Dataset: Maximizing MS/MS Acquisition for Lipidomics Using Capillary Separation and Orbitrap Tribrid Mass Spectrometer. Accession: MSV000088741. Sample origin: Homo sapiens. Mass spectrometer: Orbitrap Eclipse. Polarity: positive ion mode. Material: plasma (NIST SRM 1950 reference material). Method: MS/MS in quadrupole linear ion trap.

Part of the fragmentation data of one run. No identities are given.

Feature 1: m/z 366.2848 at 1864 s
<peaks>
m=56.9930;h=100
m=58.9660;h=65
m=69.0530;h=26
m=81.0600;h=28
m=83.0901;h=26
m=85.0271;h=10
m=88.1021;h=34
m=88.9870;h=12
m=93.0520;h=13
m=97.1030;h=22
m=100.0030;h=19
m=101.0201;h=77
m=109.0690;h=32
m=111.1081;h=19
m=115.0620;h=23
m=116.9670;h=9
m=142.1020;h=11
m=149.0780;h=26
m=156.9311;h=39
m=162.2010;h=21
m=193.1061;h=15
m=197.0730;h=10
m=198.0260;h=13
m=217.1880;h=15
m=228.0840;h=10
m=231.0160;h=10
m=264.1110;h=11
m=281.0991;h=12
m=281.9250;h=17
m=292.2131;h=10
m=306.1801;h=22
m=308.0230;h=10
m=331.3191;h=29
m=347.8941;h=13
m=348.2650;h=12
m=349.3350;h=29
</peaks>

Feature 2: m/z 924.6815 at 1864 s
<peaks>
m=83.0631;h=2
m=84.1071;h=3
m=84.9481;h=2
m=86.0510;h=12
m=95.1090;h=2
m=97.0630;h=3
m=111.0490;h=8
m=147.0321;h=14
m=184.0740;h=10
m=187.0820;h=2
m=199.1550;h=2
m=220.9800;h=2
m=264.1270;h=2
m=268.2050;h=3
m=307.2100;h=2
m=324.9610;h=3
m=325.8000;h=3
m=516.9940;h=2
m=517.4360;h=3
m=592.3140;h=2
m=617.6230;h=2
m=720.7960;h=2
m=721.5480;h=6
m=721.8670;h=8
m=741.1720;h=2
m=741.5930;h=2
m=742.6890;h=12
m=743.6611;h=74
m=799.3720;h=2
m=835.8260;h=3
m=847.6540;h=2
m=866.8210;h=12
m=867.6921;h=100
m=868.2280;h=4
m=868.6810;h=2
m=876.5230;h=2
</peaks>

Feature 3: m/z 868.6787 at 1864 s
<peaks>
m=86.0971;h=7
m=95.1011;h=2
m=104.0851;h=3
m=124.9510;h=1
m=146.9620;h=1
m=184.0850;h=100
m=185.0010;h=26
m=186.1280;h=7
m=266.9750;h=1
m=267.8420;h=2
m=283.9221;h=2
m=361.9501;h=1
m=448.3260;h=2
m=573.1461;h=2
m=575.5690;h=2
m=601.2500;h=2
m=613.3010;h=1
m=629.9250;h=1
m=632.3901;h=3
m=634.4451;h=5
m=665.6091;h=2
m=687.6070;h=12
m=701.3500;h=2
m=702.4001;h=5
m=707.7000;h=2
m=745.6430;h=1
m=757.5301;h=3
m=758.4020;h=3
m=765.4821;h=1
m=786.6550;h=1
m=793.5541;h=1
m=811.5530;h=7
m=811.9800;h=2
m=814.5620;h=3
m=852.6581;h=3
m=853.1580;h=2
</peaks>

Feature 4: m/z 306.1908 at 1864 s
<peaks>
m=55.0211;h=4
m=56.9500;h=3
m=58.9290;h=2
m=70.0520;h=2
m=71.1031;h=2
m=72.9480;h=5
m=88.1200;h=6
m=89.0340;h=6
m=93.0340;h=2
m=97.0910;h=3
m=99.1140;h=100
m=104.8610;h=1
m=107.0290;h=2
m=108.0160;h=2
m=110.0880;h=4
m=113.0820;h=4
m=113.9400;h=1
m=114.9260;h=1
m=123.0340;h=2
m=124.0730;h=1
m=133.1040;h=2
m=137.1650;h=2
m=143.1270;h=2
m=145.8911;h=1
m=162.1481;h=3
m=163.1101;h=4
m=164.0381;h=3
m=171.0860;h=1
m=183.2241;h=2
m=210.9670;h=1
m=217.9360;h=3
m=245.9060;h=3
m=246.9910;h=2
m=260.3091;h=4
m=267.2270;h=1
m=288.1891;h=4
</peaks>

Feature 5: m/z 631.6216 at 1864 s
<peaks>
m=66.9470;h=2
m=71.1011;h=1
m=80.9900;h=2
m=95.0530;h=2
m=97.0311;h=2
m=106.9991;h=1
m=109.1080;h=1
m=121.1621;h=1
m=135.0670;h=1
m=252.2861;h=11
m=253.2890;h=8
m=263.2271;h=2
m=264.2900;h=100
m=265.2581;h=72
m=265.7380;h=3
m=266.3260;h=3
m=282.2271;h=17
m=283.3040;h=15
m=601.5980;h=4
m=613.6401;h=17
m=614.0640;h=1
</peaks>

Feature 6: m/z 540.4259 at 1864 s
<peaks>
m=81.0461;h=5
m=84.1180;h=4
m=89.1020;h=9
m=102.1060;h=8
m=111.1520;h=2
m=133.1010;h=7
m=148.9621;h=3
m=179.0350;h=4
m=223.1521;h=4
m=233.9681;h=2
m=239.2341;h=2
m=241.0800;h=2
m=283.0450;h=4
m=284.7020;h=3
m=285.0270;h=5
m=295.0930;h=3
m=300.0140;h=3
m=300.9150;h=3
m=301.3060;h=4
m=301.8210;h=4
m=325.7511;h=4
m=327.1780;h=7
m=334.8270;h=4
m=335.3671;h=6
m=340.3540;h=100
m=376.1990;h=3
m=414.8720;h=2
m=416.9391;h=2
m=419.1680;h=3
m=476.3150;h=3
m=485.2160;h=2
m=485.8061;h=2
m=487.3160;h=5
m=505.5181;h=3
m=507.2431;h=3
m=540.4191;h=86
</peaks>

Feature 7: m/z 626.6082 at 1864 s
<peaks>
m=66.9400;h=1
m=69.0010;h=2
m=70.9980;h=1
m=81.0180;h=2
m=82.9800;h=3
m=85.1090;h=1
m=97.0531;h=2
m=111.0230;h=1
m=123.0490;h=1
m=135.0830;h=1
m=149.1091;h=1
m=151.0330;h=1
m=165.1110;h=1
m=221.1650;h=2
m=225.0611;h=2
m=226.0870;h=1
m=227.0041;h=1
m=238.9320;h=2
m=247.1070;h=1
m=250.1290;h=1
m=268.2760;h=3
m=286.2600;h=2
m=295.0921;h=1
m=304.2500;h=1
m=313.1500;h=1
m=327.2581;h=28
m=339.3221;h=26
m=340.3030;h=3
m=370.9690;h=1
m=385.2220;h=1
m=590.6240;h=2
m=591.5811;h=23
m=592.0970;h=1
m=596.4990;h=1
m=608.6180;h=5
m=626.6110;h=100
</peaks>

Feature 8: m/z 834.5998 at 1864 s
<peaks>
m=86.0731;h=6
m=124.9930;h=2
m=146.9290;h=3
m=184.0370;h=100
m=299.0350;h=1
m=355.0790;h=2
m=356.0450;h=2
m=357.0680;h=2
m=629.6180;h=2
m=650.5660;h=1
m=651.6130;h=13
m=775.5840;h=6
</peaks>

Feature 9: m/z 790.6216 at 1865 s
<peaks>
m=86.1160;h=5
m=125.0151;h=2
m=184.0000;h=100
m=185.0500;h=21
m=186.0550;h=13
m=187.0410;h=1
m=607.5521;h=2
m=666.6860;h=8
m=731.5250;h=3
</peaks>

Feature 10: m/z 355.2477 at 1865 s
<peaks>
m=56.9840;h=20
m=67.0120;h=3
m=71.0460;h=4
m=73.0161;h=58
m=81.0690;h=3
m=83.0180;h=3
m=85.0670;h=3
m=90.9741;h=56
m=95.0180;h=4
m=96.9641;h=3
m=100.9861;h=3
m=109.0070;h=4
m=111.1330;h=3
m=113.0041;h=3
m=123.1460;h=4
m=127.1271;h=3
m=137.0841;h=4
m=147.1310;h=4
m=149.0700;h=7
m=151.0610;h=3
m=161.0920;h=3
m=165.1610;h=6
m=175.2011;h=3
m=189.1320;h=2
m=192.9791;h=3
m=198.9561;h=2
m=203.0851;h=3
m=221.1840;h=3
m=231.2630;h=3
m=249.1920;h=19
m=266.9580;h=9
m=267.2860;h=5
m=269.0220;h=14
m=277.1460;h=7
m=285.0620;h=100
m=309.1610;h=3
</peaks>

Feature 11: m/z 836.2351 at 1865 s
<peaks>
m=73.0370;h=3
m=86.0620;h=7
m=91.1000;h=1
m=125.0250;h=2
m=146.8910;h=3
m=148.9670;h=1
m=166.9960;h=2
m=184.1140;h=100
m=185.1530;h=3
m=221.0740;h=2
m=223.2620;h=2
m=224.9550;h=2
m=239.0510;h=2
m=241.0651;h=3
m=286.0061;h=1
m=287.0601;h=2
m=299.0710;h=5
m=300.1620;h=3
m=301.0440;h=8
m=344.9510;h=1
m=355.1111;h=6
m=356.0710;h=7
m=357.0390;h=11
m=358.1330;h=6
m=359.0770;h=5
m=359.9870;h=2
m=361.0090;h=2
m=416.9940;h=2
m=419.0070;h=1
m=420.8191;h=1
m=631.7101;h=2
m=652.6771;h=7
m=653.6931;h=53
m=776.6561;h=2
m=777.2411;h=1
m=777.7010;h=28
</peaks>

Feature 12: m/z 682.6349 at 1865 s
<peaks>
m=88.0850;h=6
m=97.0030;h=6
m=175.0830;h=7
m=187.2341;h=6
m=252.3100;h=10
m=254.1540;h=5
m=263.0490;h=7
m=264.0010;h=11
m=265.2780;h=15
m=280.2591;h=18
m=282.1420;h=26
m=298.2300;h=11
m=300.0390;h=9
m=316.2231;h=18
m=334.1780;h=5
m=339.3210;h=6
m=367.3350;h=13
m=385.1730;h=6
m=424.4810;h=7
m=437.3231;h=9
m=497.1841;h=15
m=497.5170;h=7
m=552.3550;h=9
m=552.7470;h=10
m=553.1281;h=7
m=553.4680;h=19
m=570.4780;h=33
m=609.4220;h=49
m=625.6640;h=5
m=626.5361;h=30
m=628.6891;h=5
m=629.4241;h=14
m=646.6370;h=63
m=664.7531;h=100
m=665.5340;h=17
m=666.5480;h=8
</peaks>
